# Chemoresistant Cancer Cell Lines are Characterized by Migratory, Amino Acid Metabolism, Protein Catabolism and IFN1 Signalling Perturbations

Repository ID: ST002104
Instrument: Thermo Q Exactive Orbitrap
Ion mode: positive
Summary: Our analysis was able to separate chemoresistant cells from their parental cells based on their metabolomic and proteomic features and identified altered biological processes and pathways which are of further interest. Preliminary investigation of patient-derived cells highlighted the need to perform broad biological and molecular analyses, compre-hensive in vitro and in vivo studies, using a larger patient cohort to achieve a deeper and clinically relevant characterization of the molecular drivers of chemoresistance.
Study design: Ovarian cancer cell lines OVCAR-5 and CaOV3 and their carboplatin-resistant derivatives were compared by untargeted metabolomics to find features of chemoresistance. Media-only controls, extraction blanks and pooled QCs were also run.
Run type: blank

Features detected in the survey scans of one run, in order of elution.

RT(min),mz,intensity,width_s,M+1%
5.59,146.935,5.8e5,15,-
5.59,227.187,4.4e5,14,-
5.59,239.128,3.5e5,7,-
5.62,507.709,5.6e5,5,-
5.63,100.112,4.9e5,27,-
5.66,119.090,5.2e5,15,-
5.66,456.353,4.9e5,8,-
5.68,142.086,4.4e5,21,-
5.69,194.118,5.6e5,66,-
5.69,214.100,4.3e5,5,-
5.69,405.199,4.2e5,15,-
5.69,422.743,4.0e5,9,-
5.69,194.894,3.4e5,16,-
5.71,144.938,1.2e6,27,-
5.71,419.056,3.9e5,17,-
5.71,86.096,3.3e5,6,-
5.72,256.059,5.5e5,13,-
5.72,113.071,2.8e5,8,-
5.74,684.571,9.7e5,14,-
5.74,463.682,8.5e5,18,-
5.77,171.149,6.0e5,26,-
5.77,507.709,6.0e5,59,-
5.77,217.033,3.8e5,5,-
5.78,146.958,7.8e5,16,-
5.78,235.888,7.2e5,55,-
5.78,232.191,5.5e5,28,-
5.78,158.154,4.8e5,19,-
5.78,349.265,3.4e5,5,-
5.80,114.091,5.3e5,25,-
5.80,239.128,4.8e5,15,-
5.83,326.823,5.6e5,15,-
5.83,376.748,5.3e5,32,-
5.83,227.677,5.3e5,17,-
5.83,241.154,4.6e5,11,-
5.84,194.084,4.8e5,20,-
5.86,178.086,4.5e5,10,-
5.86,147.025,4.0e5,11,-
5.88,146.965,9.0e5,7,-
5.88,698.543,5.8e5,18,-
5.92,209.165,7.5e5,88,-
5.92,147.003,7.5e5,22,-
5.92,272.233,5.8e5,33,-
5.92,594.643,4.4e5,16,-
5.94,250.118,4.3e5,6,-
5.94,394.899,3.9e5,8,-
5.95,146.961,1.0e6,12,-
5.95,146.996,9.5e5,18,-
5.97,421.055,6.1e5,23,-
5.97,277.229,5.9e5,33,-
5.97,144.928,4.8e5,18,-
5.97,686.568,3.7e5,7,-
5.98,388.253,3.2e5,17,-
5.98,392.288,3.0e5,5,-
6.00,702.496,5.2e5,19,-
6.01,680.573,9.4e5,17,-
6.01,349.265,5.0e5,19,-
6.04,326.829,4.8e5,9,-
6.04,103.951,4.2e5,15,-
6.06,336.180,5.1e5,26,-
6.06,771.505,3.4e5,11,-
6.07,351.752,6.6e5,25,-
6.07,235.080,4.2e5,9,-
6.09,329.845,4.9e5,37,-
6.10,227.677,6.2e5,28,-
6.10,244.790,3.5e5,10,-
6.10,194.894,3.5e5,10,-
6.12,146.935,5.7e5,12,-
6.12,164.981,4.5e5,5,-
6.13,145.868,6.8e5,16,-
6.13,86.096,3.2e5,8,-
6.15,461.684,7.4e5,74,-
6.15,146.081,4.3e5,17,-
6.15,88.076,3.9e5,15,-
6.15,594.644,3.9e5,8,-
6.15,277.199,3.6e5,26,-
6.16,113.071,5.1e5,11,-
6.16,142.086,4.7e5,27,-
6.18,145.030,1.2e6,70,-
6.19,119.090,4.3e5,17,-
6.19,217.033,4.0e5,16,-
6.19,100.112,3.8e5,15,-
6.21,233.953,6.3e5,6,-
6.21,235.952,4.8e5,5,-
6.22,194.118,6.5e5,25,-
6.22,313.176,4.2e5,11,-
6.22,250.119,4.1e5,8,-
6.25,300.203,4.4e5,12,-
6.25,144.927,3.6e5,9,-
6.27,144.939,8.9e5,17,-
6.27,421.055,4.8e5,11,-
6.27,241.154,3.9e5,5,-
6.30,158.154,5.3e5,15,-
6.30,256.059,4.7e5,40,-
6.30,214.100,3.9e5,4,-
6.32,272.233,6.0e5,40,-
6.32,103.951,4.4e5,9,-
6.33,92.059,3.0e5,5,-
6.35,376.748,5.7e5,20,-
6.35,419.056,3.7e5,5,-
6.38,405.199,4.9e5,34,-
6.38,394.899,4.9e5,7,-
6.39,146.964,7.6e5,27,-
6.39,600.404,5.2e5,16,-
6.41,147.000,1.1e6,13,-
6.41,235.951,5.1e5,8,-
6.41,289.097,4.8e5,5,-
6.42,146.958,7.6e5,10,-
6.42,233.953,5.6e5,9,-
6.42,326.823,5.4e5,21,-
6.42,233.871,3.5e5,4,-
6.44,287.815,4.2e5,14,-
6.45,147.026,5.8e5,23,-
6.45,114.091,5.7e5,93,-
6.45,171.149,4.5e5,18,-
6.45,144.928,3.8e5,6,-
6.47,250.051,6.3e5,79,-
6.50,146.996,8.1e5,14,-
6.50,279.159,7.2e5,36,-
6.50,682.519,5.1e5,50,-
6.51,329.846,4.4e5,14,-
6.53,241.154,5.0e5,23,-
6.56,501.715,6.8e5,88,-
6.56,421.054,6.1e5,10,-
6.56,151.097,6.0e5,172,-
6.56,419.056,5.4e5,9,-
6.56,289.097,5.3e5,7,-
6.56,316.285,4.3e5,11,-
6.57,235.888,6.5e5,11,-
6.57,130.086,4.4e5,19,-
6.57,698.541,4.2e5,15,-
6.57,92.058,4.1e5,39,-
6.57,217.107,3.7e5,8,-
6.59,175.119,4.1e5,7,-
6.60,413.288,9.2e5,12,-
6.60,300.204,7.4e5,22,-
6.60,249.185,6.1e5,25,-
6.60,232.191,5.8e5,66,-
6.60,461.684,5.5e5,56,-
6.60,121.958,4.5e5,11,-
6.62,702.496,4.8e5,10,-
6.65,144.934,8.0e5,18,-
6.68,147.076,7.1e5,22,-
6.71,333.811,5.7e5,48,-
6.71,178.086,4.7e5,16,-
6.71,303.968,3.4e5,8,-
6.73,600.405,5.5e5,8,-
6.73,223.096,3.7e5,6,-
6.74,240.794,6.9e5,98,-
6.74,124.112,6.6e5,9,-
6.74,150.112,5.9e5,53,-
6.74,100.112,5.8e5,31,-
6.74,239.128,4.8e5,27,-
6.74,119.090,4.7e5,13,-
6.74,233.186,4.5e5,7,-
6.74,164.982,4.4e5,7,-
6.74,235.871,4.2e5,6,-
6.74,214.100,4.1e5,6,-
6.76,340.217,6.4e5,31,-
6.76,456.353,4.5e5,6,-
6.77,256.059,5.1e5,13,-
6.77,144.928,4.2e5,14,-
6.77,103.951,3.9e5,19,-
6.79,147.004,6.7e5,36,-
6.79,146.935,5.3e5,35,-
6.79,153.091,4.7e5,10,-
6.79,244.790,3.5e5,11,-
6.79,144.917,3.4e5,7,-
6.79,233.822,3.1e5,7,-
6.80,210.110,6.2e5,13,-
6.80,235.888,5.7e5,10,-
6.85,507.708,4.1e5,11,-
6.85,193.891,3.5e5,13,-
6.86,419.056,7.3e5,39,-
6.86,316.284,3.3e5,8,-
6.88,289.097,5.1e5,11,-
6.88,158.154,4.9e5,6,-
6.88,142.086,3.6e5,8,-
6.89,103.951,4.5e5,13,-
6.89,422.744,3.6e5,10,-
6.91,146.960,8.5e5,27,-
6.91,702.497,6.9e5,20,-
6.91,372.249,5.7e5,19,-
6.92,349.766,5.4e5,14,-
6.92,313.175,4.2e5,14,-
6.92,106.957,2.9e5,8,-
6.94,326.823,5.5e5,28,-
6.94,303.968,4.3e5,12,-
6.97,144.919,4.5e5,9,-
6.98,375.239,4.3e5,13,-
7.00,262.924,5.4e5,10,-
7.00,250.118,4.5e5,6,-
7.01,387.249,1.0e6,28,-
7.01,233.875,4.9e5,15,-
7.03,195.123,1.0e6,14,-
7.03,233.939,7.5e5,13,-
7.03,405.199,5.8e5,25,-
7.03,272.233,5.4e5,18,-
7.03,145.046,5.2e5,44,-
7.03,173.991,5.1e5,7,-
7.03,123.955,3.4e5,7,-
7.04,682.518,4.7e5,5,-
7.06,217.033,5.9e5,47,-
7.06,223.096,3.6e5,6,-
7.07,463.682,5.5e5,25,-
7.07,147.001,5.3e5,20,-
7.07,88.076,3.0e5,7,-
7.09,142.086,3.6e5,5,-
7.11,340.217,6.6e5,10,-
7.11,289.097,5.3e5,14,-
7.11,241.154,3.8e5,6,-
7.12,172.116,8.3e5,10,-
7.12,144.917,4.8e5,15,-
7.12,333.811,4.7e5,38,-
7.12,175.119,4.7e5,13,-
7.14,462.350,5.9e5,11,-
7.14,277.229,5.7e5,24,-
7.14,171.149,5.7e5,38,-
7.14,239.128,4.8e5,19,-
7.14,194.894,3.7e5,10,-
7.14,684.574,3.4e5,6,-
7.14,129.958,3.1e5,6,-
7.15,329.845,4.1e5,12,-
7.15,144.927,3.7e5,15,-
7.17,145.868,8.3e5,17,-
7.20,217.107,5.5e5,18,-
7.20,260.222,4.3e5,5,-
7.21,166.981,4.7e5,6,-
7.21,113.071,3.4e5,8,-
7.23,616.428,5.9e5,59,-
7.23,142.086,4.9e5,34,-
7.23,146.936,4.0e5,11,-
7.24,348.773,9.4e5,15,-
7.26,698.544,4.7e5,16,-
7.27,130.050,3.4e5,8,-
7.29,146.961,9.0e5,6,-
7.30,194.084,6.3e5,56,-
7.30,139.050,4.3e5,5,-
7.30,405.199,3.3e5,7,-
7.33,147.026,6.2e5,157,-
7.33,223.096,3.5e5,5,-
7.35,178.086,6.0e5,22,-
7.35,422.744,4.4e5,16,-
7.36,249.185,7.5e5,55,-
7.36,236.072,3.6e5,12,-
7.39,375.239,5.8e5,22,-
7.39,272.233,5.1e5,16,-
7.39,277.199,4.4e5,9,-
7.41,600.405,1.2e6,37,-
7.41,147.000,1.1e6,25,-
7.41,589.645,8.4e5,22,-
7.41,146.081,5.1e5,50,-
7.41,204.123,5.1e5,6,-
7.41,145.870,4.2e5,11,-
7.42,250.118,5.8e5,14,-
7.44,144.102,5.5e5,11,-
7.44,287.815,5.1e5,7,-
7.44,118.082,4.8e5,38,-
7.44,241.155,4.4e5,5,-
7.44,239.127,4.4e5,5,-
7.44,376.747,3.4e5,7,-
7.45,193.095,6.6e5,66,-
7.45,372.249,5.2e5,32,-
7.45,419.056,4.9e5,33,-
7.45,305.966,3.6e5,8,-
7.47,144.934,1.1e6,20,-
7.47,235.888,6.5e5,15,-
7.47,340.217,6.5e5,39,-
7.47,123.955,3.7e5,5,-
7.48,146.964,8.2e5,20,-
7.48,90.091,7.3e5,26,-
7.48,146.933,6.8e5,93,-
7.48,86.096,3.9e5,13,-
7.55,300.204,1.2e6,19,-
7.55,103.951,4.7e5,18,-
7.55,103.951,4.2e5,22,-
7.56,171.149,5.3e5,38,-
7.56,405.199,5.0e5,17,-
7.56,133.105,4.0e5,15,-
7.59,178.086,4.7e5,5,-
7.59,303.967,4.6e5,9,-
7.61,289.097,5.7e5,71,-
7.61,118.082,4.6e5,5,-
7.64,329.844,4.5e5,11,-
7.64,233.953,4.3e5,9,-
7.67,240.794,5.5e5,46,-
7.70,331.127,3.8e5,6,-
7.70,241.154,3.5e5,5,-
7.71,418.777,4.6e5,35,-
7.71,139.018,4.0e5,8,-
7.73,232.191,7.5e5,43,-
7.73,233.876,5.4e5,8,-
7.73,118.082,4.1e5,5,-
7.73,445.165,4.0e5,21,-
7.73,144.917,3.3e5,7,-
7.74,233.939,7.8e5,5,-
7.74,300.706,4.5e5,13,-
7.74,461.684,4.2e5,12,-
7.76,146.960,9.8e5,7,-
7.76,166.980,6.5e5,16,-
7.76,190.107,4.0e5,20,-
7.77,106.957,3.5e5,19,-
7.79,166.086,4.2e5,4,-
7.79,194.894,3.6e5,7,-
7.80,209.165,6.3e5,25,-
7.82,272.233,5.6e5,18,-
7.82,193.095,5.1e5,37,-
7.82,125.953,4.6e5,4,-
7.82,90.055,4.3e5,8,-
7.83,130.086,5.3e5,70,-
7.83,170.117,3.6e5,6,-
7.85,505.712,6.4e5,39,-
7.85,589.645,5.2e5,12,-
7.86,326.823,5.8e5,39,-
7.88,336.180,5.0e5,9,-
7.89,279.159,9.0e5,23,-
7.89,229.181,7.4e5,41,-
7.89,232.154,5.3e5,14,-
7.89,236.073,3.9e5,25,-
7.89,133.960,2.6e5,7,-
7.91,186.124,9.8e5,11,-
7.91,147.003,9.6e5,12,-
7.92,146.964,9.2e5,18,-
7.92,139.075,7.3e5,12,-
7.94,128.107,7.0e5,11,-
7.94,114.091,4.5e5,17,-
7.95,90.055,4.6e5,19,-
7.97,413.289,6.4e5,55,-
7.97,303.968,4.0e5,22,-
7.99,333.811,4.5e5,25,-
7.99,463.681,4.2e5,8,-
8.00,233.939,8.4e5,21,-
8.00,351.752,5.7e5,19,-
8.00,680.567,4.3e5,7,-
8.02,130.050,5.0e5,16,-
8.02,235.952,4.9e5,6,-
8.02,355.223,4.7e5,10,-
8.05,329.845,3.0e5,6,-
8.06,233.953,5.3e5,5,-
8.08,224.914,5.0e5,13,-
8.08,88.076,4.3e5,16,-
8.08,158.154,4.1e5,14,-
8.08,168.946,3.0e5,6,-
8.09,331.254,1.1e6,16,-
8.09,372.249,4.0e5,7,-
8.11,356.279,8.3e5,95,-
8.11,139.018,4.1e5,12,-
8.12,220.170,6.1e5,31,-
8.12,418.777,5.7e5,11,-
8.12,175.119,5.0e5,16,-
8.12,217.107,4.4e5,5,-
8.14,235.938,7.6e5,7,-
8.14,250.118,6.8e5,14,-
8.14,142.086,5.5e5,25,-
8.14,103.961,3.3e5,9,-
8.17,240.794,5.8e5,24,-
8.17,239.128,5.3e5,7,-
8.17,682.519,5.2e5,18,-
8.17,331.756,4.8e5,5,-
8.17,445.166,4.7e5,5,-
8.18,131.962,7.3e5,18,-
8.18,419.057,6.1e5,22,-
8.20,235.080,6.5e5,41,-
8.20,340.217,6.4e5,18,-
8.20,235.888,5.4e5,9,-
8.20,221.034,4.1e5,7,-
8.20,144.917,3.1e5,8,-
8.21,147.028,6.1e5,69,-
8.21,249.185,5.4e5,18,-
8.21,158.081,4.4e5,35,-
8.23,133.105,4.8e5,15,-
8.23,421.055,4.2e5,10,-
8.24,100.112,5.5e5,9,-
8.24,193.095,4.0e5,10,-
8.27,326.823,6.2e5,35,-
8.29,145.008,8.2e5,6,-
8.29,233.954,4.5e5,11,-
8.30,139.050,6.0e5,49,-
8.30,178.086,4.8e5,6,-
8.32,329.845,4.0e5,7,-
8.33,232.190,6.2e5,53,-
8.33,241.154,3.8e5,5,-
8.35,86.096,5.2e5,25,-
8.35,222.112,3.9e5,11,-
8.36,213.123,6.0e5,34,-
8.38,227.187,6.2e5,10,-
8.38,92.058,3.9e5,53,-
8.39,217.033,6.7e5,41,-
8.39,188.128,2.9e5,6,-
8.41,702.495,5.0e5,11,-
8.41,130.050,4.0e5,22,-
8.42,224.914,4.2e5,6,-
8.44,233.939,7.4e5,6,-
8.44,125.954,4.5e5,19,-
8.46,419.773,5.4e5,35,-
8.46,113.071,5.2e5,15,-
8.46,178.086,5.1e5,7,-
8.46,142.086,4.9e5,8,-
8.46,212.116,4.2e5,10,-
8.47,209.165,6.4e5,25,-
8.49,171.149,5.1e5,43,-
